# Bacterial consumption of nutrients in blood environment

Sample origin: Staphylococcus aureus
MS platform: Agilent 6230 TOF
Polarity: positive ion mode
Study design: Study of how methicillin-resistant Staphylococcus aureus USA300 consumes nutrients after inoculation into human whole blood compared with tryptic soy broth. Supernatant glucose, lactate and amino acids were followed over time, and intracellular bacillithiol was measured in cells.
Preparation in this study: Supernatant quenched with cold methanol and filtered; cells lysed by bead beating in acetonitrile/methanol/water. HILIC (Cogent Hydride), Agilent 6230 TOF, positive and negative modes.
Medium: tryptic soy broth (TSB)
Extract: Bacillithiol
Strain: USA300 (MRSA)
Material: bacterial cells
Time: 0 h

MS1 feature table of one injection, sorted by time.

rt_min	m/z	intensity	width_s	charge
2.02	280.164	1.2e4	8	-
2.02	339.208	1.1e4	18	-
2.02	554.385	7.3e3	17	-
2.04	361.130	2.4e4	6	-
2.04	309.125	1.9e4	7	-
2.04	284.105	1.6e4	18	-
2.04	600.428	1.5e4	5	-
2.04	127.086	1.4e4	6	-
2.04	336.076	1.4e4	7	-
2.04	152.066	1.2e4	20	-
2.04	519.263	9.5e3	5	-
2.04	287.141	8.1e3	4	-
2.06	369.243	1.0e4	16	-
2.06	295.204	1.0e4	16	-
2.06	427.251	8.8e3	6	-
2.06	355.227	7.6e3	12	-
2.06	155.093	7.4e3	7	-
2.07	325.229	1.7e4	6	-
2.07	273.060	1.4e4	5	-
2.07	459.329	9.9e3	13	-
2.07	386.282	9.5e3	7	-
2.07	312.214	9.1e3	4	-
2.09	356.146	1.2e4	16	-
2.09	369.260	1.2e4	8	-
2.09	392.286	9.7e3	27	-
2.09	235.144	9.2e3	15	-
2.09	824.304	8.4e3	64	-
2.09	209.163	8.2e3	6	-
2.09	425.210	8.0e3	16	-
2.09	305.249	7.2e3	16	-
2.11	509.459	2.2e4	65	-
2.11	516.418	1.0e4	152	-
2.11	174.138	1.0e4	7	-
2.12	333.192	3.0e4	10	-
2.12	218.156	2.5e4	167	-
2.12	270.193	1.3e4	20	-
2.12	377.210	1.1e4	24	-
2.12	882.344	7.7e3	31	-
2.14	372.260	1.3e4	11	-
2.14	140.079	1.0e4	26	-
2.14	319.238	1.0e4	11	-
2.14	241.105	8.5e3	8	-
2.14	200.187	7.2e3	19	-
2.16	220.028	1.6e4	27	-
2.16	185.099	1.0e4	6	-
2.16	387.154	9.6e3	8	-
2.16	698.501	9.1e3	57	-
2.16	719.357	8.9e3	142	-
2.17	407.330	1.1e4	20	-
2.17	701.341	9.9e3	164	-
2.17	451.314	9.5e3	33	-
2.17	159.115	8.0e3	5	-
2.17	625.347	7.9e3	21	-
2.17	380.210	7.1e3	8	-
2.19	230.049	2.0e4	7	-
2.19	208.069	1.4e4	6	-
2.19	452.381	9.2e3	20	-
2.19	575.281	8.0e3	5	-
2.19	554.380	7.8e3	9	-
2.19	677.339	7.2e3	91	-
2.19	318.219	7.1e3	25	-
2.21	123.095	3.0e4	56	-
2.21	302.125	2.9e4	8	-
2.21	718.473	2.1e4	71	1
2.21	758.487	1.0e4	5	-
2.21	657.279	1.0e4	21	-
2.21	138.041	9.2e3	18	-
2.21	679.258	8.2e3	7	-
2.21	434.305	7.4e3	16	-
2.21	327.129	7.4e3	11	-
2.21	601.453	7.4e3	7	-
2.22	223.105	2.1e4	28	-
2.22	466.164	1.6e4	4	-
2.22	703.455	1.6e4	59	-
2.22	375.124	1.4e4	15	-
2.22	466.345	9.5e3	26	-
2.22	826.601	8.6e3	5	-
2.22	224.104	8.4e3	12	-
2.22	746.546	7.6e3	8	-
2.22	329.291	7.4e3	150	-
2.22	636.428	7.1e3	23	-
2.24	258.110	2.7e4	8	-
2.24	600.424	1.5e4	4	-
2.24	768.160	1.4e4	314	-
2.24	424.366	1.4e4	8	-
2.24	713.516	1.1e4	73	-
2.24	703.539	7.7e3	32	-
2.24	388.253	7.6e3	17	-
2.24	466.351	7.1e3	9	-
2.26	167.083	2.1e4	7	-
2.26	145.099	1.8e4	9	-
2.26	280.150	1.2e4	5	-
2.26	472.123	1.1e4	22	-
2.26	510.461	8.6e3	35	-
2.26	271.140	7.0e3	6	-
2.27	212.107	1.6e4	4	-
2.27	497.287	1.2e4	24	-
2.27	296.145	9.5e3	45	-
2.27	882.351	8.6e3	23	-
2.27	155.092	8.4e3	6	-
